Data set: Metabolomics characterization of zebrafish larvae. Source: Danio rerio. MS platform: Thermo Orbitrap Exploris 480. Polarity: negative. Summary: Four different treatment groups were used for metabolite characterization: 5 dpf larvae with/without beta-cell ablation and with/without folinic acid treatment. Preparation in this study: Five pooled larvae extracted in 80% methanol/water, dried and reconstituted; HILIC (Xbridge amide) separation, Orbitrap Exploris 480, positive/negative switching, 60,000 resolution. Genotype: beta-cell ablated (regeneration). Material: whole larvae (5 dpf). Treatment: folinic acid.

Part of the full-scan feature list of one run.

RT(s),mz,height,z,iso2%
374,102.020,3.4e5,-,-
374,137.036,3.3e5,-,-
374,147.030,3.0e5,-,-
374,290.034,3.0e5,-,-
374,391.139,2.8e5,-,-
374,168.981,2.8e5,-,-
374,216.999,2.7e5,-,-
374,163.061,2.6e5,-,-
374,174.077,2.4e5,-,-
374,169.081,2.4e5,-,-
374,187.072,2.1e5,-,-
374,342.060,2.0e5,-,-
374,130.051,2.0e5,-,-
374,159.030,1.7e5,-,-
374,154.966,1.5e5,-,-
374,214.029,1.5e5,-,-
374,153.086,1.4e5,-,-
374,267.074,1.3e5,-,-
374,144.067,1.2e5,-,-
374,144.006,1.2e5,-,-
374,492.110,1.1e5,-,-
374,316.069,1.1e5,-,-
374,170.991,9.9e4,-,-
374,171.066,8.6e4,-,-
374,176.056,8.6e4,-,-
374,322.061,8.5e4,-,-
374,551.111,8.5e4,-,-
374,162.023,7.2e4,-,-
374,112.015,6.2e4,-,-
374,251.041,6.2e4,-,-
374,298.093,5.9e4,-,-
374,189.052,5.9e4,-,-
374,183.029,6.2e5,-,-
374,75.009,3.3e5,-,-
374,446.015,3.1e5,-,-
374,365.071,2.5e5,-,-
374,211.001,2.3e5,-,-
374,455.131,1.8e5,-,-
374,216.018,1.8e5,-,-
374,702.258,1.6e5,-,-
374,340.224,1.5e5,-,-
374,293.081,1.5e5,-,-
374,142.051,1.3e5,-,-
374,74.025,1.2e5,-,-
374,171.041,1.1e5,-,-
374,370.120,1.0e5,-,-
374,250.019,9.7e4,-,-
374,320.099,9.6e4,-,-
374,223.082,7.1e4,-,-
374,393.136,7.0e4,-,-
375,317.073,6.0e5,-,-
375,85.030,5.3e5,-,-
375,217.083,4.7e5,-,-
375,215.104,4.7e5,-,-
375,111.009,4.6e5,-,-
375,165.005,3.6e5,-,-
375,538.202,3.6e5,1,-
375,95.025,3.3e5,-,-
375,300.193,2.9e5,-,-
375,171.030,2.9e5,-,-
375,387.053,2.9e5,-,-
375,199.072,2.6e5,-,-
375,278.071,2.6e5,-,-
375,96.020,2.6e5,-,-
375,544.128,2.4e5,-,-
375,178.026,1.7e5,-,-
375,265.120,1.5e5,-,-
375,196.073,1.3e5,-,-
375,134.036,1.3e5,-,-
375,414.236,1.2e5,-,-
375,506.262,9.7e4,-,-
375,588.143,9.1e4,-,-
375,446.097,8.4e4,-,-
375,203.964,8.3e4,-,-
375,317.231,8.1e4,-,-
375,144.030,8.0e4,-,-
375,169.014,7.9e4,-,-
375,397.246,7.5e4,-,-
375,261.109,6.9e4,-,-
375,318.062,6.6e4,-,-
375,340.053,6.6e4,-,-
375,158.939,5.9e4,-,-
375,250.075,5.8e4,-,-
376,259.013,5.1e5,1,-
376,179.056,3.6e5,-,-
376,261.028,3.3e5,-,-
376,373.078,3.3e5,-,-
376,247.112,2.6e5,-,-
376,297.090,2.3e5,-,-
376,194.049,2.1e5,-,-
376,225.088,1.4e5,-,-
376,189.040,1.4e5,-,-
376,266.114,1.2e5,-,-
376,350.109,1.1e5,-,-
376,166.013,1.0e5,-,-
376,242.078,1.0e5,-,-
376,259.083,9.9e4,-,-
376,302.212,8.6e4,-,-
376,132.030,8.2e4,-,-
376,138.020,7.7e4,-,-
376,327.072,7.5e4,-,-
376,457.115,7.4e4,-,-
376,180.067,7.1e4,-,-
376,236.059,7.0e4,-,-
376,245.971,6.9e4,-,-
376,314.209,6.9e4,-,-
376,106.986,6.6e4,-,-
376,304.139,6.5e4,-,-
376,255.089,6.3e4,-,-
376,395.071,6.2e4,-,-
376,244.015,6.1e5,-,-
376,343.123,3.7e5,-,-
376,221.093,2.9e5,-,-
376,279.135,2.8e5,-,-
376,317.126,2.7e5,-,-
376,199.038,2.5e5,-,-
376,250.058,2.0e5,-,-
376,474.236,1.5e5,-,-
376,119.026,1.1e5,-,-
376,330.203,1.1e5,-,-
376,192.051,1.0e5,-,-
376,342.120,1.0e5,-,-
376,326.054,7.8e4,-,-
376,395.114,7.2e4,-,-
376,121.045,7.2e4,-,-
376,418.137,6.9e4,-,-
376,185.003,6.8e4,-,-
376,371.230,6.8e4,-,-
376,333.056,6.5e4,-,-
376,338.073,6.4e4,-,-
376,151.056,5.9e4,-,-
377,251.104,3.2e5,-,-
377,385.246,2.2e5,1,-
377,304.034,1.4e5,-,-
377,286.177,1.2e5,-,-
377,163.025,1.1e5,-,-
377,261.124,6.6e4,-,-
377,481.246,6.6e4,-,-
378,215.140,3.0e5,-,-
378,134.049,1.4e5,-,-
378,316.188,1.2e5,-,-
378,720.897,5.1e5,2,-
378,292.130,1.6e5,-,-
378,257.078,1.5e5,-,-
378,865.579,1.3e5,-,-
378,320.062,1.3e5,-,-
378,195.061,1.3e5,-,-
378,108.029,7.5e4,-,-
378,177.050,6.9e4,-,-
378,227.168,6.7e4,-,-
378,734.913,6.5e4,2,-
378,130.931,6.1e4,-,-
379,178.053,6.9e5,-,-
379,242.034,6.6e5,1,-
379,180.053,2.5e5,-,-
379,227.961,2.4e5,-,-
379,210.104,2.1e5,-,-
379,272.057,1.8e5,-,-
379,290.115,1.5e5,-,-
379,256.109,1.4e5,-,-
379,229.083,1.2e5,-,-
379,253.110,9.4e4,-,-
379,160.043,9.0e4,-,-
379,388.091,7.5e4,-,-
379,326.209,6.9e4,-,-
379,302.052,6.3e4,-,-
380,405.104,3.7e5,-,-
380,728.895,1.8e5,2,-
380,344.040,1.6e5,-,-
380,165.023,1.4e5,-,-
380,168.041,6.4e4,-,-
380,247.094,4.5e5,1,-
380,387.134,3.8e5,1,-
380,339.075,1.8e5,-,-
380,206.093,1.7e5,-,-
380,308.138,1.5e5,-,-
380,204.059,6.8e4,-,-
380,312.193,6.3e4,-,-
381,252.074,3.2e5,1,-
381,96.970,2.1e5,-,-
381,287.052,1.7e5,-,-
381,401.183,1.1e5,1,-
381,278.115,9.3e4,-,-
381,527.144,8.5e4,-,-
381,73.030,6.8e4,-,-
382,124.002,1.6e5,-,-
382,341.054,8.8e4,-,-
382,887.450,8.7e4,2,-
382,122.037,6.0e4,-,-
382,307.049,6.8e4,-,-
383,260.104,5.9e5,1,-
383,325.060,2.5e5,-,-
383,189.020,1.9e5,-,-
383,264.051,1.2e5,-,-
383,296.152,9.6e4,-,-
383,281.114,8.7e4,-,-
383,251.082,6.2e4,-,-
384,103.022,3.8e5,-,-
384,116.929,3.5e5,-,-
384,305.081,3.2e5,-,-
384,161.046,2.6e5,-,-
384,109.986,1.3e5,-,-
384,197.022,1.3e5,-,-
384,271.023,1.1e5,-,-
384,281.028,9.2e4,-,-
384,75.036,8.5e4,-,-
384,287.037,8.3e4,-,-
384,261.041,8.2e4,-,-
384,203.036,7.0e4,-,-
384,406.107,7.0e4,-,-
385,134.895,3.5e5,-,-
385,297.090,2.0e5,-,-
385,319.097,1.6e5,1,-
385,357.086,1.3e5,-,-
385,221.958,9.5e4,-,-
385,311.089,6.3e4,-,-
385,231.135,5.3e5,1,-
385,441.081,3.3e5,1,33
385,283.069,1.3e5,-,-
385,136.892,1.2e5,-,-
385,178.991,7.5e4,-,-
386,201.125,5.7e5,1,-
386,235.109,9.8e4,-,-
387,203.067,5.4e5,1,-
387,280.086,2.8e5,-,-
387,173.057,1.4e5,-,-
387,223.002,1.3e5,-,-
387,223.028,1.2e5,-,-
387,240.993,1.2e5,-,-
387,212.149,7.4e4,-,-
387,194.906,7.3e4,-,-
387,239.044,7.1e4,-,-
387,304.138,6.8e4,-,-
387,117.929,5.9e4,-,-
388,250.058,6.8e5,-,-
388,187.072,5.8e5,1,-
388,140.986,3.6e5,-,-
388,196.090,1.8e5,-,-
388,273.094,7.9e4,-,-
389,132.868,2.6e5,-,-
389,134.865,2.0e5,-,-
389,223.798,1.1e5,-,-
389,757.916,5.9e4,2,-
390,136.863,7.8e4,-,-
391,313.060,5.9e5,1,-
391,276.078,5.3e5,1,-
391,271.087,1.2e5,-,-
391,312.056,6.5e4,-,-
391,281.095,3.8e5,-,-
391,295.049,2.8e5,-,-
392,290.945,4.2e5,1,-
392,123.902,3.6e5,-,-
392,351.057,6.4e4,-,-
393,115.004,2.6e5,-,-
393,236.005,9.9e4,-,-
393,211.002,7.2e4,-,-
393,186.019,6.8e4,-,-
393,142.999,4.5e5,1,-
393,254.015,2.1e5,-,-
393,274.950,2.0e5,1,-
393,217.119,1.5e5,-,-
393,125.900,1.5e5,-,-
393,301.092,1.1e5,-,-
393,175.014,1.0e5,-,-
393,294.064,7.9e4,-,-
393,286.087,7.7e4,-,-
393,112.988,7.6e4,-,-
393,127.897,7.0e4,-,-
394,133.016,4.1e5,1,-
394,226.012,2.6e5,1,37
394,271.106,2.5e5,-,-
394,151.039,2.2e5,-,-
394,376.122,2.1e5,-,-
394,218.030,2.0e5,-,-
394,169.995,1.8e5,-,-
394,160.044,1.8e5,-,-
394,244.130,1.2e5,-,-
394,196.048,8.2e4,-,-
394,323.073,7.1e4,-,-
394,758.208,7.0e4,-,-
394,367.052,6.0e4,-,-
394,312.076,5.9e4,-,-
395,387.113,6.3e5,1,-
395,258.071,1.8e5,1,-
395,175.016,7.2e4,-,-
395,355.162,3.7e5,1,-
396,152.123,1.2e5,-,-
397,210.088,4.5e5,1,-
397,233.093,1.1e5,1,-
397,88.004,5.0e5,1,-
397,300.135,1.9e5,-,-
399,112.986,3.5e5,-,-
399,358.119,1.1e5,-,-
399,400.115,7.6e4,-,-
399,144.923,7.0e4,-,-
399,271.070,1.6e5,-,-
399,357.082,1.3e5,-,-
399,407.173,1.0e5,-,-
399,183.029,1.0e5,-,-
399,216.113,7.0e4,-,-
399,96.020,6.7e4,-,-
399,159.030,6.7e4,-,-
400,473.165,4.2e5,1,-
400,139.026,4.2e5,-,-
400,273.109,4.2e5,1,-
400,415.123,3.0e5,1,-
400,299.071,2.5e5,-,-
400,344.040,1.6e5,-,-
400,290.020,1.4e5,-,-
400,173.057,1.3e5,-,-
400,419.118,1.3e5,-,-
400,159.066,1.3e5,-,-
400,462.151,1.3e5,-,-
400,164.061,1.2e5,-,-
400,154.026,1.2e5,-,-
400,204.080,1.1e5,-,-
400,429.154,9.3e4,-,-
400,226.115,9.0e4,-,-
400,304.066,8.9e4,-,-
400,285.086,8.6e4,-,-
400,318.082,7.3e4,-,-
400,368.161,7.2e4,-,-
400,441.100,6.7e4,-,-
400,226.066,6.3e4,-,-
401,237.076,2.0e5,-,-
401,294.038,8.0e4,-,-
401,167.002,7.2e4,-,-
401,328.045,6.8e4,-,-
401,88.004,4.4e5,-,-
401,495.147,1.2e5,1,-
401,171.103,6.9e4,-,-
402,243.068,2.5e5,-,-
402,232.059,2.3e5,-,-
402,159.066,2.0e5,-,-
402,272.056,1.4e5,-,-
402,192.067,1.3e5,-,-
402,100.934,1.2e5,-,-
402,216.998,1.1e5,-,-
402,91.004,1.1e5,-,-
402,390.144,9.1e4,-,-
402,423.140,8.0e4,-,-
402,236.094,7.8e4,-,-
402,260.104,7.3e4,-,-
403,172.070,2.6e5,-,-
403,174.099,2.3e5,-,-
403,195.992,1.9e5,-,-
403,246.075,1.4e5,-,-
403,190.081,1.3e5,-,-
403,171.066,1.2e5,-,-
403,351.133,1.2e5,-,-
403,386.120,1.2e5,-,-
403,302.107,1.2e5,-,-
403,173.082,1.0e5,-,-
403,225.057,7.9e4,-,-
403,172.994,7.8e4,-,-
403,235.076,7.6e4,-,-
403,714.190,6.9e4,-,-
403,236.953,6.7e4,-,-
403,144.030,5.8e4,-,-
404,116.929,4.2e5,-,-
404,146.046,3.8e5,1,15
404,260.060,3.1e5,-,-
404,201.004,2.3e5,1,-
404,219.015,1.8e5,-,-
404,169.081,1.7e5,-,-
404,152.060,1.2e5,-,-
404,417.139,9.9e4,-,-
404,165.068,7.5e4,-,-
404,114.020,6.1e4,-,-
404,89.024,4.6e5,-,-
404,191.020,4.4e5,-,-
404,517.205,2.6e5,1,-
404,305.045,1.7e5,-,-
404,163.025,1.6e5,-,-
404,157.014,1.3e5,-,-
404,171.030,1.2e5,-,-
404,248.060,1.0e5,-,-
404,305.018,6.2e4,-,-
405,301.098,3.6e5,-,-
405,215.067,1.5e5,-,-
405,320.063,8.4e4,-,-
405,643.090,7.7e4,-,-
405,149.046,7.4e4,-,-
405,227.961,7.2e4,-,-
406,196.064,2.3e5,-,-
406,201.077,1.2e5,-,-
406,314.019,6.3e4,-,-
406,344.146,6.1e4,-,-
406,94.981,5.9e4,-,-
406,116.929,4.7e5,-,-
406,147.030,4.6e5,-,-
406,227.140,3.4e5,-,-
406,108.029,2.1e5,-,-
406,338.037,8.7e4,-,-
406,328.188,8.1e4,-,-
406,210.932,6.8e4,-,-
407,194.906,3.5e5,-,-
407,242.078,2.9e5,1,-
407,268.122,2.8e5,-,-
407,172.958,2.1e5,-,-
